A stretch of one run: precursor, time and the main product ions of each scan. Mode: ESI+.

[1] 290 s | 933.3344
Mz 135.084 Int 79
Mz 145.030 Int 93
Mz 177.054 Int 86
Mz 333.282 Int 69
Mz 363.922 Int 66
Mz 463.138 Int 95
Mz 663.393 Int 69
Mz 741.437 Int 69
Mz 760.975 Int 75
Mz 933.333 Int 1000

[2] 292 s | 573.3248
Mz 177.052 Int 159
Mz 243.124 Int 159
Mz 261.108 Int 207
Mz 337.105 Int 1000
Mz 338.106 Int 374
Mz 365.137 Int 442
Mz 414.219 Int 136
Mz 553.325 Int 142
Mz 555.294 Int 195
Mz 555.323 Int 207

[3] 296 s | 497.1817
Mz 145.101 Int 64
Mz 169.132 Int 54
Mz 209.084 Int 48
Mz 328.180 Int 54
Mz 382.095 Int 55
Mz 422.218 Int 50
Mz 425.997 Int 55
Mz 447.228 Int 51
Mz 472.324 Int 54
Mz 497.179 Int 1000

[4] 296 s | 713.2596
Mz 145.026 Int 217
Mz 151.080 Int 72
Mz 177.054 Int 1000
Mz 178.059 Int 167
Mz 203.103 Int 62
Mz 325.152 Int 95
Mz 337.108 Int 106
Mz 365.147 Int 67
Mz 395.167 Int 82
Mz 397.077 Int 61

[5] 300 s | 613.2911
Mz 227.063 Int 150
Mz 245.066 Int 298
Mz 263.079 Int 307
Mz 337.093 Int 141
Mz 426.200 Int 150
Mz 453.175 Int 251
Mz 539.745 Int 129
Mz 611.289 Int 301
Mz 611.353 Int 215
Mz 613.289 Int 1000

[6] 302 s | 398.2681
Mz 202.155 Int 94
Mz 247.931 Int 97
Mz 283.277 Int 137
Mz 289.095 Int 97
Mz 300.286 Int 739
Mz 301.289 Int 169
Mz 301.910 Int 99
Mz 345.657 Int 105
Mz 380.254 Int 94
Mz 398.270 Int 1000

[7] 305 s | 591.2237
Mz 137.059 Int 1000
Mz 151.076 Int 166
Mz 188.079 Int 146
Mz 189.091 Int 246
Mz 203.107 Int 276
Mz 205.049 Int 226
Mz 247.059 Int 857
Mz 327.164 Int 151
Mz 337.104 Int 178
Mz 589.412 Int 216

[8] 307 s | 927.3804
Mz 447.216 Int 136
Mz 453.974 Int 125
Mz 790.999 Int 139
Mz 867.375 Int 141
Mz 868.363 Int 133
Mz 923.014 Int 1000
Mz 924.014 Int 291
Mz 925.006 Int 125
Mz 925.054 Int 117
Mz 927.386 Int 768

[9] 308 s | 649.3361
Mz 149.060 Int 32
Mz 335.219 Int 193
Mz 336.222 Int 34
Mz 337.106 Int 1000
Mz 337.228 Int 21
Mz 338.110 Int 158
Mz 338.241 Int 13
Mz 339.107 Int 15
Mz 342.204 Int 10
Mz 353.220 Int 13

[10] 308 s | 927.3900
Mz 131.087 Int 162
Mz 163.083 Int 106
Mz 627.264 Int 134
Mz 807.350 Int 157
Mz 867.360 Int 167
Mz 922.900 Int 116
Mz 923.021 Int 1000
Mz 924.023 Int 242
Mz 925.016 Int 131
Mz 927.390 Int 670

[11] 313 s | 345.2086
Mz 85.063 Int 87
Mz 105.032 Int 477
Mz 123.078 Int 92
Mz 163.076 Int 1000
Mz 164.078 Int 348
Mz 167.107 Int 87
Mz 255.215 Int 106
Mz 290.115 Int 100
Mz 326.248 Int 119
Mz 327.183 Int 106

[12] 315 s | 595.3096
Mz 135.121 Int 139
Mz 283.158 Int 113
Mz 325.718 Int 106
Mz 337.101 Int 120
Mz 350.176 Int 113
Mz 413.320 Int 122
Mz 449.259 Int 103
Mz 592.421 Int 106
Mz 593.332 Int 207
Mz 595.307 Int 1000

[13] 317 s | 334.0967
Mz 105.033 Int 122
Mz 149.060 Int 1000
Mz 150.063 Int 109
Mz 151.063 Int 14
Mz 160.992 Int 16
Mz 179.002 Int 19
Mz 197.012 Int 39
Mz 215.024 Int 50
Mz 285.062 Int 13
Mz 334.098 Int 320

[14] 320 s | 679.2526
Mz 337.106 Int 419
Mz 338.108 Int 135
Mz 339.108 Int 19
Mz 361.235 Int 17
Mz 363.227 Int 18
Mz 365.137 Int 1000
Mz 365.231 Int 31
Mz 366.139 Int 256
Mz 367.140 Int 33
Mz 677.440 Int 25

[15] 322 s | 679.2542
Mz 149.061 Int 16
Mz 337.052 Int 13
Mz 337.106 Int 497
Mz 338.105 Int 65
Mz 339.107 Int 25
Mz 365.137 Int 1000
Mz 366.140 Int 227
Mz 367.143 Int 34
Mz 677.370 Int 19
Mz 677.439 Int 40

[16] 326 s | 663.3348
Mz 337.104 Int 1000
Mz 338.110 Int 91
Mz 345.236 Int 31
Mz 349.199 Int 40
Mz 353.104 Int 93
Mz 365.136 Int 41
Mz 378.129 Int 34
Mz 475.222 Int 44
Mz 520.992 Int 32
Mz 663.338 Int 274

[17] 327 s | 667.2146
Mz 233.080 Int 172
Mz 337.102 Int 1000
Mz 338.108 Int 391
Mz 339.252 Int 243
Mz 355.217 Int 148
Mz 373.224 Int 369
Mz 391.232 Int 83
Mz 664.337 Int 110
Mz 665.348 Int 168
Mz 665.399 Int 74

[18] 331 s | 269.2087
Mz 95.083 Int 65
Mz 129.088 Int 67
Mz 154.093 Int 65
Mz 174.988 Int 57
Mz 188.927 Int 93
Mz 193.934 Int 72
Mz 240.211 Int 61
Mz 250.140 Int 86
Mz 251.209 Int 101
Mz 269.211 Int 1000

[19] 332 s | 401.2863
Mz 163.075 Int 38
Mz 227.089 Int 54
Mz 247.087 Int 53
Mz 263.202 Int 42
Mz 296.104 Int 43
Mz 303.200 Int 63
Mz 399.206 Int 42
Mz 399.250 Int 53
Mz 399.313 Int 78
Mz 401.290 Int 1000

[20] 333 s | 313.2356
Mz 81.034 Int 17
Mz 95.085 Int 26
Mz 105.036 Int 56
Mz 149.059 Int 1000
Mz 150.064 Int 30
Mz 186.223 Int 17
Mz 253.148 Int 20
Mz 293.212 Int 225
Mz 294.219 Int 42
Mz 313.235 Int 634

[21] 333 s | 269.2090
Mz 93.073 Int 92
Mz 125.080 Int 80
Mz 141.088 Int 86
Mz 195.078 Int 98
Mz 209.076 Int 86
Mz 223.171 Int 80
Mz 224.195 Int 104
Mz 251.193 Int 80
Mz 253.177 Int 80
Mz 269.207 Int 1000

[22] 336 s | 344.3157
Mz 105.033 Int 253
Mz 119.053 Int 47
Mz 149.061 Int 46
Mz 163.076 Int 629
Mz 164.078 Int 90
Mz 165.084 Int 38
Mz 253.085 Int 41
Mz 255.232 Int 1000
Mz 256.236 Int 184
Mz 344.316 Int 650

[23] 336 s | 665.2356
Mz 149.061 Int 32
Mz 242.288 Int 46
Mz 337.106 Int 939
Mz 338.111 Int 148
Mz 339.109 Int 58
Mz 351.068 Int 55
Mz 351.121 Int 1000
Mz 352.125 Int 169
Mz 663.320 Int 37
Mz 663.417 Int 55

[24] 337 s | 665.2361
Mz 164.924 Int 35
Mz 229.203 Int 40
Mz 337.105 Int 759
Mz 338.109 Int 170
Mz 351.119 Int 1000
Mz 352.120 Int 149
Mz 368.190 Int 38
Mz 613.343 Int 48
Mz 663.294 Int 41
Mz 663.338 Int 65

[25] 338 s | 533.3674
Mz 177.059 Int 21
Mz 262.902 Int 28
Mz 333.207 Int 33
Mz 341.910 Int 25
Mz 355.122 Int 21
Mz 430.656 Int 24
Mz 501.348 Int 23
Mz 516.287 Int 21
Mz 531.360 Int 164
Mz 533.369 Int 1000

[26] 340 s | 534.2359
Mz 105.032 Int 62
Mz 149.060 Int 1000
Mz 150.063 Int 121
Mz 193.085 Int 168
Mz 307.117 Int 318
Mz 351.144 Int 67
Mz 531.289 Int 66
Mz 531.365 Int 222
Mz 532.348 Int 69
Mz 534.230 Int 59

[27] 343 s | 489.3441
Mz 137.133 Int 59
Mz 179.145 Int 38
Mz 239.145 Int 38
Mz 371.220 Int 49
Mz 382.033 Int 42
Mz 382.171 Int 42
Mz 406.172 Int 40
Mz 487.262 Int 52
Mz 487.330 Int 89
Mz 489.341 Int 1000

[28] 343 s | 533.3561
Mz 129.075 Int 223
Mz 136.934 Int 259
Mz 149.058 Int 162
Mz 228.064 Int 173
Mz 324.293 Int 173
Mz 353.217 Int 162
Mz 392.900 Int 157
Mz 415.294 Int 218
Mz 530.356 Int 228
Mz 531.365 Int 1000

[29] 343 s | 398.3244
Mz 133.086 Int 440
Mz 221.005 Int 440
Mz 265.093 Int 453
Mz 294.222 Int 467
Mz 296.300 Int 1000
Mz 329.654 Int 640
Mz 348.104 Int 467
Mz 357.149 Int 546
Mz 379.300 Int 546
Mz 396.322 Int 493

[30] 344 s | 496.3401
Mz 104.108 Int 339
Mz 124.999 Int 69
Mz 155.104 Int 63
Mz 184.075 Int 366
Mz 185.075 Int 88
Mz 313.275 Int 72
Mz 395.256 Int 64
Mz 449.261 Int 58
Mz 478.336 Int 76
Mz 496.336 Int 1000

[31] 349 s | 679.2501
Mz 337.104 Int 1000
Mz 338.108 Int 224
Mz 339.114 Int 11
Mz 365.136 Int 610
Mz 366.141 Int 166
Mz 367.141 Int 27

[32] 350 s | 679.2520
Mz 337.104 Int 1000
Mz 338.108 Int 213
Mz 339.108 Int 43
Mz 365.136 Int 756
Mz 366.138 Int 140
Mz 367.149 Int 18
Mz 677.448 Int 15

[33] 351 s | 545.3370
Mz 229.138 Int 138
Mz 330.982 Int 158
Mz 337.105 Int 1000
Mz 338.103 Int 124
Mz 348.117 Int 117
Mz 380.229 Int 134
Mz 429.263 Int 242
Mz 525.299 Int 138
Mz 542.398 Int 114
Mz 543.333 Int 453

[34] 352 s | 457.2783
Mz 123.079 Int 31
Mz 149.058 Int 47
Mz 255.216 Int 31
Mz 313.159 Int 33
Mz 366.383 Int 31
Mz 420.346 Int 38
Mz 455.156 Int 30
Mz 455.260 Int 38
Mz 455.326 Int 32
Mz 457.281 Int 1000

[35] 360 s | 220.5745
Mz 105.033 Int 1000
Mz 106.038 Int 78
Mz 163.079 Int 71
Mz 197.011 Int 175
Mz 198.012 Int 69
Mz 200.993 Int 78
Mz 209.067 Int 193
Mz 210.066 Int 76
Mz 215.026 Int 227
Mz 218.068 Int 279

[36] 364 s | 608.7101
Mz 85.101 Int 418
Mz 89.060 Int 711
Mz 133.085 Int 687
Mz 166.090 Int 463
Mz 177.112 Int 582
Mz 267.161 Int 408
Mz 317.203 Int 473
Mz 365.135 Int 456
Mz 606.721 Int 425
Mz 608.703 Int 1000

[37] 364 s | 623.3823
Mz 89.061 Int 691
Mz 133.086 Int 538
Mz 177.111 Int 457
Mz 321.234 Int 320
Mz 365.137 Int 1000
Mz 451.231 Int 293
Mz 616.396 Int 265
Mz 617.705 Int 387
Mz 621.404 Int 299
Mz 623.380 Int 681

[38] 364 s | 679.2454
Mz 243.102 Int 13
Mz 337.105 Int 365
Mz 338.107 Int 97
Mz 339.111 Int 15
Mz 365.135 Int 1000
Mz 366.140 Int 256
Mz 367.143 Int 40
Mz 677.344 Int 11
Mz 677.400 Int 12

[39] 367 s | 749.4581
Mz 89.061 Int 88
Mz 133.087 Int 108
Mz 177.113 Int 58
Mz 243.150 Int 74
Mz 247.207 Int 40
Mz 291.236 Int 74
Mz 738.467 Int 47
Mz 746.973 Int 451
Mz 747.476 Int 384
Mz 749.451 Int 1000

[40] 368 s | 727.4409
Mz 89.059 Int 86
Mz 133.087 Int 125
Mz 177.112 Int 54
Mz 221.136 Int 61
Mz 247.205 Int 39
Mz 291.233 Int 48
Mz 335.259 Int 37
Mz 724.960 Int 492
Mz 725.462 Int 339
Mz 727.437 Int 1000

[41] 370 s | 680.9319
Mz 133.085 Int 152
Mz 177.113 Int 157
Mz 337.104 Int 531
Mz 338.105 Int 113
Mz 365.136 Int 1000
Mz 366.136 Int 161
Mz 672.415 Int 177
Mz 677.418 Int 109
Mz 678.959 Int 116
Mz 680.931 Int 878

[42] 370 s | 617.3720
Mz 89.059 Int 99
Mz 133.085 Int 89
Mz 221.141 Int 41
Mz 247.204 Int 41
Mz 291.232 Int 49
Mz 337.106 Int 144
Mz 606.383 Int 43
Mz 614.896 Int 193
Mz 615.390 Int 144
Mz 617.372 Int 1000

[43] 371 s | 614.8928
Mz 89.061 Int 357
Mz 133.085 Int 494
Mz 177.112 Int 262
Mz 247.207 Int 168
Mz 298.170 Int 175
Mz 337.105 Int 821
Mz 603.903 Int 224
Mz 606.386 Int 343
Mz 606.882 Int 380
Mz 614.893 Int 1000

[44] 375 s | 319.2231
Mz 97.104 Int 29
Mz 121.096 Int 34
Mz 133.089 Int 34
Mz 149.060 Int 65
Mz 151.068 Int 51
Mz 152.059 Int 34
Mz 223.056 Int 27
Mz 273.853 Int 27
Mz 317.177 Int 26
Mz 319.226 Int 1000

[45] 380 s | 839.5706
Mz 277.222 Int 23
Mz 385.160 Int 25
Mz 746.381 Int 22
Mz 759.345 Int 24
Mz 835.621 Int 38
Mz 836.552 Int 25
Mz 836.641 Int 30
Mz 837.446 Int 31
Mz 837.554 Int 163
Mz 839.575 Int 1000

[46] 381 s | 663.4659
Mz 89.062 Int 20
Mz 124.999 Int 15
Mz 184.073 Int 114
Mz 323.254 Int 110
Mz 324.254 Int 19
Mz 364.245 Int 14
Mz 365.135 Int 95
Mz 366.138 Int 32
Mz 661.450 Int 126
Mz 663.464 Int 1000

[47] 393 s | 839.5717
Mz 89.060 Int 15
Mz 835.616 Int 39
Mz 836.621 Int 28
Mz 839.572 Int 1000

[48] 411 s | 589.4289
Mz 133.062 Int 12
Mz 160.103 Int 14
Mz 409.351 Int 14
Mz 528.994 Int 15
Mz 529.371 Int 25
Mz 569.433 Int 15
Mz 586.407 Int 17
Mz 587.414 Int 59
Mz 587.884 Int 12
Mz 589.428 Int 1000

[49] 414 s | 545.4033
Mz 209.156 Int 16
Mz 227.131 Int 23
Mz 337.107 Int 58
Mz 371.220 Int 16
Mz 449.186 Int 18
Mz 525.417 Int 21
Mz 542.509 Int 18
Mz 543.314 Int 26
Mz 543.370 Int 17
Mz 545.403 Int 1000

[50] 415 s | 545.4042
Mz 81.072 Int 17
Mz 109.104 Int 15
Mz 125.100 Int 14
Mz 227.122 Int 15
Mz 297.186 Int 18
Mz 337.114 Int 85
Mz 355.280 Int 16
Mz 543.348 Int 21
Mz 543.385 Int 18
Mz 545.403 Int 1000

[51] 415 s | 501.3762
Mz 115.070 Int 18
Mz 221.149 Int 17
Mz 359.040 Int 15
Mz 399.330 Int 16
Mz 402.056 Int 17
Mz 498.363 Int 21
Mz 499.303 Int 18
Mz 499.379 Int 474
Mz 499.496 Int 16
Mz 501.376 Int 1000

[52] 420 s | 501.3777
Mz 119.086 Int 8
Mz 124.938 Int 8
Mz 145.107 Int 8
Mz 231.875 Int 8
Mz 272.862 Int 10
Mz 422.016 Int 11
Mz 435.318 Int 9
Mz 499.228 Int 9
Mz 499.376 Int 364
Mz 501.377 Int 1000

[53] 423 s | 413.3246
Mz 95.084 Int 18
Mz 107.093 Int 12
Mz 113.058 Int 14
Mz 123.117 Int 13
Mz 135.119 Int 20
Mz 149.054 Int 12
Mz 411.310 Int 31
Mz 411.362 Int 153
Mz 411.430 Int 12
Mz 413.324 Int 1000

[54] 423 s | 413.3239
Mz 109.101 Int 15
Mz 151.075 Int 11
Mz 161.089 Int 10
Mz 171.116 Int 9
Mz 283.244 Int 11
Mz 411.279 Int 12
Mz 411.317 Int 22
Mz 411.363 Int 238
Mz 411.482 Int 10
Mz 413.323 Int 1000

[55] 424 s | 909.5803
Mz 101.062 Int 67
Mz 365.132 Int 70
Mz 395.355 Int 65
Mz 400.387 Int 70
Mz 478.344 Int 68
Mz 905.590 Int 127
Mz 906.575 Int 94
Mz 907.546 Int 125
Mz 907.593 Int 166
Mz 909.577 Int 1000

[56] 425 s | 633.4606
Mz 131.036 Int 20
Mz 168.141 Int 24
Mz 293.117 Int 25
Mz 333.159 Int 20
Mz 335.199 Int 19
Mz 337.105 Int 50
Mz 337.847 Int 19
Mz 630.405 Int 34
Mz 631.405 Int 49
Mz 633.456 Int 1000

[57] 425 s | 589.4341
Mz 85.100 Int 16
Mz 139.116 Int 17
Mz 159.118 Int 20
Mz 177.120 Int 16
Mz 260.864 Int 15
Mz 278.238 Int 15
Mz 337.110 Int 29
Mz 393.354 Int 25
Mz 587.382 Int 16
Mz 589.430 Int 1000

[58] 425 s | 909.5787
Mz 164.931 Int 125
Mz 575.871 Int 74
Mz 707.442 Int 113
Mz 864.569 Int 96
Mz 905.546 Int 123
Mz 905.671 Int 122
Mz 906.508 Int 78
Mz 906.640 Int 163
Mz 907.551 Int 287
Mz 909.572 Int 1000

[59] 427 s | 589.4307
Mz 95.080 Int 27
Mz 183.116 Int 24
Mz 393.354 Int 83
Mz 395.348 Int 29
Mz 411.362 Int 687
Mz 412.367 Int 295
Mz 413.363 Int 29
Mz 429.381 Int 63
Mz 587.391 Int 27
Mz 589.427 Int 1000

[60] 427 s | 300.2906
Mz 83.081 Int 110
Mz 97.101 Int 113
Mz 100.080 Int 108
Mz 114.093 Int 91
Mz 125.098 Int 89
Mz 150.135 Int 108
Mz 191.187 Int 91
Mz 257.278 Int 83
Mz 264.265 Int 83
Mz 300.292 Int 1000

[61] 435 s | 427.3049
Mz 95.085 Int 77
Mz 135.113 Int 55
Mz 189.131 Int 56
Mz 231.207 Int 53
Mz 285.249 Int 71
Mz 393.367 Int 76
Mz 407.326 Int 59
Mz 425.286 Int 50
Mz 425.335 Int 71
Mz 427.303 Int 1000

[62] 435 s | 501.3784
Mz 105.035 Int 43
Mz 142.948 Int 84
Mz 402.988 Int 35
Mz 442.212 Int 36
Mz 480.546 Int 39
Mz 483.412 Int 36
Mz 498.363 Int 112
Mz 499.281 Int 56
Mz 499.375 Int 893
Mz 501.377 Int 1000

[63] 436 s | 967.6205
Mz 87.044 Int 102
Mz 373.240 Int 55
Mz 427.230 Int 64
Mz 615.453 Int 63
Mz 921.609 Int 72
Mz 922.636 Int 107
Mz 963.661 Int 119
Mz 964.686 Int 52
Mz 965.575 Int 68
Mz 967.616 Int 1000

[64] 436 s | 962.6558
Mz 87.044 Int 554
Mz 337.101 Int 230
Mz 546.337 Int 263
Mz 563.348 Int 250
Mz 666.437 Int 230
Mz 921.604 Int 284
Mz 959.580 Int 263
Mz 960.629 Int 277
Mz 960.670 Int 230
Mz 962.663 Int 1000

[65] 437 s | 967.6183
Mz 225.112 Int 43
Mz 313.210 Int 45
Mz 459.333 Int 50
Mz 513.351 Int 39
Mz 651.424 Int 38
Mz 863.541 Int 46
Mz 921.604 Int 49
Mz 922.613 Int 52
Mz 963.677 Int 86
Mz 967.615 Int 1000

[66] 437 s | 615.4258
Mz 87.047 Int 74
Mz 112.078 Int 67
Mz 119.094 Int 85
Mz 142.944 Int 65
Mz 337.101 Int 100
Mz 365.140 Int 133
Mz 599.401 Int 94
Mz 612.424 Int 133
Mz 613.418 Int 111
Mz 615.423 Int 1000

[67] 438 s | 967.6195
Mz 87.045 Int 126
Mz 135.964 Int 76
Mz 403.235 Int 60
Mz 513.343 Int 76
Mz 615.425 Int 69
Mz 864.560 Int 71
Mz 951.630 Int 74
Mz 963.656 Int 137
Mz 964.693 Int 66
Mz 967.618 Int 1000

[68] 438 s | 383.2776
Mz 99.079 Int 77
Mz 123.117 Int 80
Mz 145.098 Int 91
Mz 175.153 Int 74
Mz 191.175 Int 80
Mz 367.343 Int 91
Mz 381.128 Int 135
Mz 381.270 Int 118
Mz 381.316 Int 143
Mz 383.276 Int 1000

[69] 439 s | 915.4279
Mz 259.035 Int 26
Mz 315.097 Int 68
Mz 527.233 Int 51
Mz 545.247 Int 33
Mz 601.312 Int 1000
Mz 602.314 Int 247
Mz 603.319 Int 65
Mz 677.981 Int 40
Mz 789.985 Int 33
Mz 911.584 Int 32

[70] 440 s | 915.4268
Mz 229.924 Int 30
Mz 259.037 Int 32
Mz 315.099 Int 68
Mz 545.248 Int 38
Mz 601.233 Int 43
Mz 601.313 Int 1000
Mz 602.316 Int 311
Mz 603.311 Int 58
Mz 677.971 Int 31
Mz 789.987 Int 49

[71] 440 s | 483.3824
Mz 109.100 Int 40
Mz 165.092 Int 45
Mz 177.157 Int 53
Mz 209.084 Int 43
Mz 425.221 Int 48
Mz 465.332 Int 49
Mz 481.279 Int 603
Mz 481.369 Int 245
Mz 481.554 Int 60
Mz 483.386 Int 1000

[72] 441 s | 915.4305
Mz 259.035 Int 64
Mz 315.097 Int 122
Mz 499.246 Int 67
Mz 527.232 Int 35
Mz 527.257 Int 37
Mz 545.250 Int 47
Mz 601.310 Int 1000
Mz 602.314 Int 208
Mz 603.319 Int 60
Mz 789.998 Int 49

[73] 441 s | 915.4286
Mz 259.037 Int 33
Mz 315.096 Int 62
Mz 545.248 Int 33
Mz 601.311 Int 1000
Mz 602.316 Int 224
Mz 603.316 Int 50
Mz 677.978 Int 31
Mz 789.984 Int 35
Mz 911.630 Int 48
Mz 912.629 Int 33

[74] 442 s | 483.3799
Mz 111.083 Int 36
Mz 135.119 Int 29
Mz 175.153 Int 41
Mz 464.366 Int 30
Mz 466.389 Int 29
Mz 480.549 Int 60
Mz 481.235 Int 43
Mz 481.277 Int 166
Mz 481.364 Int 186
Mz 483.378 Int 1000

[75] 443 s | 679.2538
Mz 184.075 Int 28
Mz 243.104 Int 40
Mz 337.105 Int 477
Mz 338.107 Int 98
Mz 365.137 Int 1000
Mz 366.145 Int 165
Mz 367.140 Int 71
Mz 663.450 Int 27
Mz 676.455 Int 26
Mz 677.423 Int 38

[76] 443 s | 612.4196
Mz 95.085 Int 87
Mz 117.091 Int 179
Mz 311.267 Int 81
Mz 320.233 Int 76
Mz 411.364 Int 147
Mz 608.428 Int 87
Mz 609.422 Int 105
Mz 609.913 Int 99
Mz 610.414 Int 147
Mz 612.412 Int 1000

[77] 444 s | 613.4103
Mz 83.045 Int 44
Mz 101.068 Int 45
Mz 125.099 Int 56
Mz 317.173 Int 41
Mz 599.436 Int 45
Mz 601.923 Int 61
Mz 602.904 Int 44
Mz 610.454 Int 80
Mz 611.400 Int 93
Mz 613.410 Int 1000

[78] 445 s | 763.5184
Mz 101.067 Int 175
Mz 159.119 Int 127
Mz 184.073 Int 116
Mz 249.123 Int 135
Mz 337.102 Int 119
Mz 435.284 Int 119
Mz 450.297 Int 108
Mz 759.490 Int 159
Mz 761.524 Int 206
Mz 763.515 Int 1000

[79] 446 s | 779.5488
Mz 116.121 Int 158
Mz 323.151 Int 59
Mz 337.096 Int 80
Mz 467.249 Int 70
Mz 543.239 Int 64
Mz 575.808 Int 72
Mz 775.479 Int 80
Mz 775.555 Int 59
Mz 776.606 Int 69
Mz 779.545 Int 1000

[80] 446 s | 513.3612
Mz 87.043 Int 289
Mz 99.080 Int 202
Mz 125.134 Int 243
Mz 245.174 Int 208
Mz 397.273 Int 301
Mz 398.274 Int 220
Mz 455.319 Int 249
Mz 497.361 Int 225
Mz 511.355 Int 445
Mz 513.365 Int 1000

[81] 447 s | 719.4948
Mz 337.101 Int 111
Mz 592.281 Int 64
Mz 656.329 Int 61
Mz 715.436 Int 96
Mz 715.490 Int 74
Mz 716.467 Int 208
Mz 717.431 Int 189
Mz 717.520 Int 93
Mz 717.592 Int 93
Mz 719.496 Int 1000

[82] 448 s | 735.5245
Mz 227.128 Int 97
Mz 260.233 Int 73
Mz 337.105 Int 190
Mz 381.317 Int 69
Mz 510.381 Int 74
Mz 574.474 Int 76
Mz 732.532 Int 98
Mz 733.425 Int 135
Mz 733.484 Int 171
Mz 735.520 Int 1000

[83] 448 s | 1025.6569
Mz 87.043 Int 118
Mz 316.234 Int 45
Mz 337.285 Int 56
Mz 690.522 Int 49
Mz 730.978 Int 47
Mz 979.649 Int 68
Mz 1021.708 Int 65
Mz 1022.732 Int 66
Mz 1023.694 Int 51
Mz 1025.659 Int 1000

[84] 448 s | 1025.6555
Mz 87.044 Int 83
Mz 175.164 Int 74
Mz 464.381 Int 52
Mz 551.328 Int 141
Mz 704.481 Int 52
Mz 979.638 Int 115
Mz 980.663 Int 57
Mz 1021.703 Int 101
Mz 1022.686 Int 80
Mz 1025.663 Int 1000

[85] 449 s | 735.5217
Mz 89.056 Int 137
Mz 337.106 Int 159
Mz 338.110 Int 195
Mz 547.355 Int 134
Mz 730.452 Int 131
Mz 732.438 Int 186
Mz 732.521 Int 146
Mz 733.440 Int 253
Mz 733.557 Int 134
Mz 735.518 Int 1000

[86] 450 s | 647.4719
Mz 250.117 Int 26
Mz 337.041 Int 26
Mz 337.104 Int 1000
Mz 338.109 Int 139
Mz 641.410 Int 55
Mz 641.921 Int 39
Mz 642.928 Int 28
Mz 644.408 Int 30
Mz 645.426 Int 50
Mz 647.470 Int 520

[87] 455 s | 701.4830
Mz 163.160 Int 12
Mz 184.076 Int 86
Mz 257.131 Int 13
Mz 310.282 Int 13
Mz 365.141 Int 15
Mz 685.472 Int 13
Mz 697.459 Int 15
Mz 698.499 Int 18
Mz 699.442 Int 27
Mz 701.481 Int 1000

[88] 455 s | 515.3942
Mz 81.036 Int 55
Mz 87.043 Int 59
Mz 125.096 Int 63
Mz 173.081 Int 58
Mz 347.222 Int 85
Mz 371.235 Int 49
Mz 427.261 Int 63
Mz 513.350 Int 404
Mz 513.430 Int 59
Mz 515.390 Int 1000

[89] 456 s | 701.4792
Mz 184.074 Int 311
Mz 225.117 Int 42
Mz 337.105 Int 89
Mz 339.293 Int 42
Mz 365.129 Int 58
Mz 387.282 Int 56
Mz 683.526 Int 43
Mz 698.392 Int 45
Mz 699.483 Int 61
Mz 701.484 Int 1000

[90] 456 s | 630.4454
Mz 81.032 Int 337
Mz 117.090 Int 1000
Mz 174.144 Int 256
Mz 177.119 Int 256
Mz 186.125 Int 713
Mz 233.171 Int 457
Mz 244.166 Int 452
Mz 619.403 Int 527
Mz 619.900 Int 462
Mz 627.402 Int 291

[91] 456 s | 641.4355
Mz 117.090 Int 105
Mz 244.165 Int 50
Mz 325.195 Int 56
Mz 626.531 Int 52
Mz 634.556 Int 54
Mz 638.423 Int 93
Mz 638.962 Int 69
Mz 639.451 Int 99
Mz 639.488 Int 104
Mz 641.439 Int 1000

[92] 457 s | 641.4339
Mz 117.092 Int 127
Mz 118.094 Int 59
Mz 186.124 Int 69
Mz 215.146 Int 57
Mz 273.192 Int 95
Mz 337.113 Int 66
Mz 639.388 Int 77
Mz 639.456 Int 137
Mz 639.531 Int 61
Mz 641.439 Int 1000

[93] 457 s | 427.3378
Mz 95.086 Int 54
Mz 121.104 Int 54
Mz 133.100 Int 130
Mz 178.168 Int 61
Mz 192.109 Int 61
Mz 393.364 Int 69
Mz 397.255 Int 83
Mz 408.369 Int 79
Mz 425.378 Int 67
Mz 427.342 Int 1000

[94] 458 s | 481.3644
Mz 81.070 Int 30
Mz 89.057 Int 31
Mz 99.079 Int 30
Mz 123.114 Int 40
Mz 125.096 Int 58
Mz 189.108 Int 31
Mz 190.166 Int 36
Mz 478.363 Int 60
Mz 479.346 Int 131
Mz 481.366 Int 1000

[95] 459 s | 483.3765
Mz 151.146 Int 12
Mz 193.127 Int 16
Mz 205.012 Int 12
Mz 307.266 Int 11
Mz 480.378 Int 20
Mz 481.088 Int 11
Mz 481.143 Int 11
Mz 481.258 Int 21
Mz 481.363 Int 406
Mz 483.381 Int 1000

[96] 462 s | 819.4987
Mz 147.116 Int 37
Mz 507.324 Int 37
Mz 640.557 Int 38
Mz 815.633 Int 42
Mz 816.501 Int 38
Mz 816.569 Int 49
Mz 817.481 Int 96
Mz 817.531 Int 96
Mz 817.573 Int 106
Mz 819.498 Int 1000

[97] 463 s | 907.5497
Mz 265.138 Int 49
Mz 445.322 Int 52
Mz 483.385 Int 95
Mz 489.344 Int 51
Mz 523.362 Int 82
Mz 903.542 Int 78
Mz 904.586 Int 46
Mz 905.544 Int 33
Mz 905.619 Int 46
Mz 907.548 Int 1000

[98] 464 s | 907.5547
Mz 337.104 Int 50
Mz 401.288 Int 51
Mz 423.377 Int 28
Mz 445.322 Int 31
Mz 481.367 Int 36
Mz 483.386 Int 42
Mz 489.335 Int 27
Mz 904.597 Int 33
Mz 905.531 Int 46
Mz 907.551 Int 1000

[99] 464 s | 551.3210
Mz 181.087 Int 67
Mz 211.095 Int 64
Mz 337.101 Int 125
Mz 338.107 Int 113
Mz 451.255 Int 76
Mz 477.239 Int 146
Mz 478.244 Int 64
Mz 483.290 Int 64
Mz 549.376 Int 389
Mz 551.316 Int 1000

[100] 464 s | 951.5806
Mz 99.043 Int 29
Mz 270.148 Int 21
Mz 357.252 Int 32
Mz 401.288 Int 25
Mz 445.254 Int 20
Mz 523.362 Int 80
Mz 560.047 Int 26
Mz 948.624 Int 31
Mz 949.642 Int 40
Mz 951.579 Int 1000

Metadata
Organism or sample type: Homo sapiens
Mass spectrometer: maXis
Material: feces
Title: Danone fermentation study
MassIVE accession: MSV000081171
